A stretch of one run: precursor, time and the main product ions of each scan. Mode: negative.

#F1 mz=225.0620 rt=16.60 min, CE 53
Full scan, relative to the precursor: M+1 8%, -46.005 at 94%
51.9790  925; 92.1887  999

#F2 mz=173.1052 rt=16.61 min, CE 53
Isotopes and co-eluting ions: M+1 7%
90.9720  347; 91.9758  344; 115.8660  279; 118.9677  999; 132.0872  440; 133.0888  931; 146.9627  655

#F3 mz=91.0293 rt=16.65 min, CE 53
60.6316  220; 76.3408  240; 91.0297  999

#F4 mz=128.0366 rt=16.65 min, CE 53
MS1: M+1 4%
50.8222  191; 128.0366  999

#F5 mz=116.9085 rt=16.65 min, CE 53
66.5361  243; 94.1680  283; 99.9269  999; 101.3860  277

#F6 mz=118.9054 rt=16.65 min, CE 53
50.2297  780; 51.1873  794; 64.8082  983; 67.7714  971; 90.2836  999

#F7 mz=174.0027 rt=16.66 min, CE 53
61.9883  555; 131.0839  430; 132.0876  999; 154.1417  59

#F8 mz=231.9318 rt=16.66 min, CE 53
54.9145  622; 65.9653  680; 91.9760  959; 147.9938  863; 166.0367  796; 179.0098  999

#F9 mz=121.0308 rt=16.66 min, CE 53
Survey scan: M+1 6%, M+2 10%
53.0304  123; 89.0668  159; 110.5764  169; 121.0308  999

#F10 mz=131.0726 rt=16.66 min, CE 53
50.1569  467; 62.3847  440; 69.1574  481; 75.5062  417; 83.0617  498; 85.0666  999; 85.6252  420; 90.2113  461; 98.2340  489

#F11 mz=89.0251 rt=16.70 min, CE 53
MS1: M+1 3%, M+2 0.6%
71.0139  26; 87.0093  20; 89.0251  999

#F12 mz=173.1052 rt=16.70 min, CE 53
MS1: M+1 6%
131.0839  999; 154.9488  37; 173.1055  69

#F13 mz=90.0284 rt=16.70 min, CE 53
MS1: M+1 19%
51.9489  50; 63.0775  43; 67.9554  44; 90.0285  999

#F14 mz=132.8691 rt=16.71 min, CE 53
50.1223  94; 52.8885  103; 69.6336  116; 81.1526  146; 92.3438  133; 132.8692  999

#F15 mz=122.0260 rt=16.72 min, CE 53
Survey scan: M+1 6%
58.8877  644; 61.9883  999; 84.0330  708; 94.0311  963; 109.1394  755; 122.0262  846

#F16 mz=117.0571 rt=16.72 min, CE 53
54.0419  373; 65.9021  402; 71.0503  524; 99.9269  999; 112.8717  500; 117.0568  631

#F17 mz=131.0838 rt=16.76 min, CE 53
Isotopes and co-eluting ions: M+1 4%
70.1299  409; 83.0401  373; 85.0665  679; 126.2548  356; 131.0841  999

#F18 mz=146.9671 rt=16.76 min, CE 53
61.9882  999; 87.9261  74; 89.0251  103; 102.9498  111; 107.0288  54

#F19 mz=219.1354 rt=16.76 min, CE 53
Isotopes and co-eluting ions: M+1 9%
91.9727  106; 147.8865  95; 186.1206  110; 202.0859  101; 219.1352  999

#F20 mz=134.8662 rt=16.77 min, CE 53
69.0991  161; 75.0091  512; 85.8992  141; 134.8667  999

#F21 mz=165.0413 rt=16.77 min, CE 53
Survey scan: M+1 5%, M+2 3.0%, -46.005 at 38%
51.7737  482; 57.5164  512; 58.4903  512; 59.6430  570; 74.4684  515; 75.0088  999; 77.1646  709; 78.1525  628; 107.1681  590; 119.5826  773; 120.2874  608; 127.4059  676; 128.5033  580; 129.0618  613

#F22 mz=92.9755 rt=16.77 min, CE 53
50.4408  846; 51.4474  855; 52.7890  937; 53.1872  999; 56.9269  956; 61.6996  913

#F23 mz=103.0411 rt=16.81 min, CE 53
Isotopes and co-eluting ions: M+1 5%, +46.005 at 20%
57.0344  565; 59.0136  921; 61.0023  257; 73.0297  564; 103.0413  999

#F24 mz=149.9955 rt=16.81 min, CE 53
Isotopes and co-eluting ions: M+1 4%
55.4329  813; 57.0670  877; 57.2404  866; 73.2932  899; 78.5482  956; 82.7553  822; 94.3753  999

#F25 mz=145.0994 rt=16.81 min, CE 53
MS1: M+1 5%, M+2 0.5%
52.7307  13; 56.8952  12; 81.8410  12; 91.3572  14; 91.9760  14; 142.5935  15; 145.0996  999

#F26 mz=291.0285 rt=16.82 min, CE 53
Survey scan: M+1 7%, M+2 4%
73.0087  403; 87.9258  486; 102.9503  485; 201.0342  999; 226.1142  407; 263.0308  475

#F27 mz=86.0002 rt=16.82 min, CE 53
56.6070  320; 59.2474  298; 72.1711  422; 72.2146  355; 73.9946  387; 86.0002  999

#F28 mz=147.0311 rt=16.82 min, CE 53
57.0345  52; 61.9882  999; 85.0301  112; 87.0095  112

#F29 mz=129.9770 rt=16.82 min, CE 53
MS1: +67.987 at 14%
61.9883  999; 66.9820  221; 91.9759  323

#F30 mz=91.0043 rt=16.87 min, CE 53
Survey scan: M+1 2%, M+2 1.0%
55.6769  875; 81.1600  885; 81.4433  999

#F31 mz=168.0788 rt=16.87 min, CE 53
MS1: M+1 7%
60.6118  237; 79.4102  239; 98.5941  269; 104.0669  251; 113.7587  228; 143.2576  256; 151.0522  506; 168.0787  999

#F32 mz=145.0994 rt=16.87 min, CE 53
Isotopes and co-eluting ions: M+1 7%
52.4758  594; 58.6331  679; 59.4700  595; 66.3578  617; 86.8881  682; 91.9757  999; 124.4738  741; 127.4541  706

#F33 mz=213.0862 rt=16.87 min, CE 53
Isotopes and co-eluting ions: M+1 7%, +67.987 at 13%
70.0738  36; 127.0889  42; 145.0995  999; 155.8178  43

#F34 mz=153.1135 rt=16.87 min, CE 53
54.7971  97; 56.9172  91; 76.5149  111; 118.3200  100; 123.4319  103; 153.1139  999

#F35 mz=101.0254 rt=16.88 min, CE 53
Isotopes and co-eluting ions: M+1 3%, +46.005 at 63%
56.9985  570; 73.0295  890; 91.9724  999; 91.9773  965

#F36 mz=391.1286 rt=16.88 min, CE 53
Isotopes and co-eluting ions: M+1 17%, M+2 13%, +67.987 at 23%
53.9994  294; 64.0880  352; 83.0877  378; 91.9767  620; 113.0151  371; 145.0995  539; 346.1828  409; 391.1301  999

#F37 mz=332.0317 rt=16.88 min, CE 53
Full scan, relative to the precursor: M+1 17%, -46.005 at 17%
52.6721  607; 66.2330  593; 70.2795  623; 80.0018  651; 84.5295  615; 93.1218  847; 97.6304  740; 99.9266  999; 115.3701  733

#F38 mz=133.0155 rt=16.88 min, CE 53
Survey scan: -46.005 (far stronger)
58.0827  310; 66.9056  296; 72.9932  412; 115.0048  999

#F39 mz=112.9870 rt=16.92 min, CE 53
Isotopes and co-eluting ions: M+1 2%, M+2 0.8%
50.1929  42; 51.7721  45; 63.6172  43; 67.5379  55; 68.9958  999; 86.0369  57; 92.5349  50; 95.4522  45

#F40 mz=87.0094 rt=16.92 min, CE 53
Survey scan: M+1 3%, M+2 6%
65.8997  237; 68.4145  267; 80.9432  259; 83.2204  278; 87.0094  999

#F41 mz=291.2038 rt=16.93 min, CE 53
87.9257  373; 102.9501  204; 103.9211  210; 142.9592  179; 145.0996  999; 201.0340  539; 247.0390  270

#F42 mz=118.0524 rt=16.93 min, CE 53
74.0250  999; 91.9721  742; 91.9772  655; 118.0527  483

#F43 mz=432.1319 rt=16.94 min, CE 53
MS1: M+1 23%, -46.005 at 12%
91.9763  999; 95.0926  697; 99.9265  848; 173.9893  690; 178.1159  798

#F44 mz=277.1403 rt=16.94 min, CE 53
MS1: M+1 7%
51.9051  236; 91.9708  274; 91.9765  385; 109.0359  322; 145.0997  999; 179.0422  262

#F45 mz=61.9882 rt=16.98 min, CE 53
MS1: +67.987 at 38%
61.9883  999

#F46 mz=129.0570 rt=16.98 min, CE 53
58.3881  404; 65.9517  467; 69.9276  432; 84.9439  999; 105.5081  563; 119.5131  518; 121.3641  576

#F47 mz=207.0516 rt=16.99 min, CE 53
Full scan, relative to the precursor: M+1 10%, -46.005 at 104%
53.9948  745; 55.2067  751; 56.9872  839; 93.1404  787; 128.4738  999

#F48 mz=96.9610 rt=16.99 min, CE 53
52.9364  33; 78.9594  238; 79.9578  240; 91.9758  62; 92.8982  42; 96.9611  999

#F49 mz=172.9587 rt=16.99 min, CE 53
66.0777  52; 76.9703  146; 131.0838  578; 154.9486  999; 172.9587  131

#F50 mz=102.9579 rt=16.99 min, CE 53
57.0345  237; 59.0136  999; 73.0295  434; 75.9699  266

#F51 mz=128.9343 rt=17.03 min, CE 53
62.4160  530; 84.9438  999; 103.5291  527; 112.6651  591

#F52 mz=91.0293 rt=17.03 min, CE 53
52.2340  154; 53.9979  161; 55.1883  183; 55.4408  153; 61.6998  181; 80.3251  211; 88.2430  224; 91.0291  999

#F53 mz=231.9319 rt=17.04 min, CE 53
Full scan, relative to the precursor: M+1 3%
50.8849  907; 51.3030  830; 58.5815  735; 63.9369  779; 64.1769  860; 72.0108  848; 99.9264  984; 162.7348  999

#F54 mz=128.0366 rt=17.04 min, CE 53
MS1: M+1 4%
51.7261  301; 93.2865  441; 128.0368  999

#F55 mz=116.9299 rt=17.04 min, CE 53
52.7249  827; 56.3860  855; 104.3444  899; 104.9406  999

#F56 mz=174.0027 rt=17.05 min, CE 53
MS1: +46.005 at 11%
56.0555  76; 61.9883  999; 115.9752  89; 144.8400  93; 145.1115  92

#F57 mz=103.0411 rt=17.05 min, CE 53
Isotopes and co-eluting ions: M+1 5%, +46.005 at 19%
55.1297  744; 65.3563  849; 65.8609  927; 75.6740  999; 88.7296  808

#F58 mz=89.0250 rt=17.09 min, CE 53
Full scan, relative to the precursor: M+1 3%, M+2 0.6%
71.0138  32; 87.0092  23; 89.0251  999

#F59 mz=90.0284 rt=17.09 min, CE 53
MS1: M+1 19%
52.4945  35; 52.8149  32; 54.6021  30; 57.3914  37; 63.3726  36; 75.4217  38; 90.0285  999

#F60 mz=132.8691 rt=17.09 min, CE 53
54.0797  127; 65.0426  131; 92.0706  158; 132.8691  999

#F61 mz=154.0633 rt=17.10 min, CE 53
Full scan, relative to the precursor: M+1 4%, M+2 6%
83.9855  234; 93.0468  999; 137.0376  319; 154.0635  916

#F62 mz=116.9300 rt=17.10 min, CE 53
73.0298  430; 99.9270  825; 116.9301  999

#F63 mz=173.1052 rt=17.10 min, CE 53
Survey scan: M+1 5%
76.9704  163; 91.9755  204; 131.0839  999; 154.9485  953

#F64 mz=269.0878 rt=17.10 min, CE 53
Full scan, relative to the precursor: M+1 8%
51.8990  290; 68.9397  321; 89.0250  999; 91.9736  348; 111.8491  390; 125.8312  397; 202.8129  346

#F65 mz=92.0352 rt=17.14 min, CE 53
61.0807  43; 76.0417  40; 92.0354  999

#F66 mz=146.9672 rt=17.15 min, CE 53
61.9883  999; 67.8975  32; 87.9260  56; 89.0253  58; 95.0378  34; 102.9500  49

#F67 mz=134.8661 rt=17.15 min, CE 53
50.9467  91; 51.9033  106; 75.0091  270; 134.8669  999

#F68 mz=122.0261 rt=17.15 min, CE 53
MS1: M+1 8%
54.8912  377; 61.9883  854; 94.0308  999; 122.0264  678

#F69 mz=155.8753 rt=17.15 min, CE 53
57.9756  999; 60.8989  111; 73.0768  144; 155.8755  242

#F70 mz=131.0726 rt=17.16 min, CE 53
63.0788  511; 85.0663  654; 106.9316  588; 131.0728  999

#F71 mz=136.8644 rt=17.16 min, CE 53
56.5119  182; 74.3115  177; 82.7373  201; 90.0759  195; 93.0356  999; 98.2366  214; 136.8647  565

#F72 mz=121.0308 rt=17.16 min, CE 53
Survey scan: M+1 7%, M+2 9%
50.3208  131; 77.0812  148; 80.8201  175; 81.1751  150; 93.9993  198; 101.6311  165; 109.3819  163; 110.6448  196; 121.0306  999

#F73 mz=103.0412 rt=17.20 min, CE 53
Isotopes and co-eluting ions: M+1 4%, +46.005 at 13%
57.0344  971; 59.0136  999; 73.0299  709; 87.9256  364; 103.0415  879

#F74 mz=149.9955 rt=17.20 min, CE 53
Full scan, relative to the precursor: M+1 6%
56.8065  994; 59.3943  889; 71.1064  891; 117.8850  854; 139.9778  907; 147.1504  999

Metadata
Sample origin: Rattus norvegicus
Mass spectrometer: Thermo Q Exactive Orbitrap
Health: control (group housed)
Material: serum
Time: 3 weeks treatment
Treatment: fluoxetine
Dose: 15 mg/kg/day
Run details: group: Control
Study: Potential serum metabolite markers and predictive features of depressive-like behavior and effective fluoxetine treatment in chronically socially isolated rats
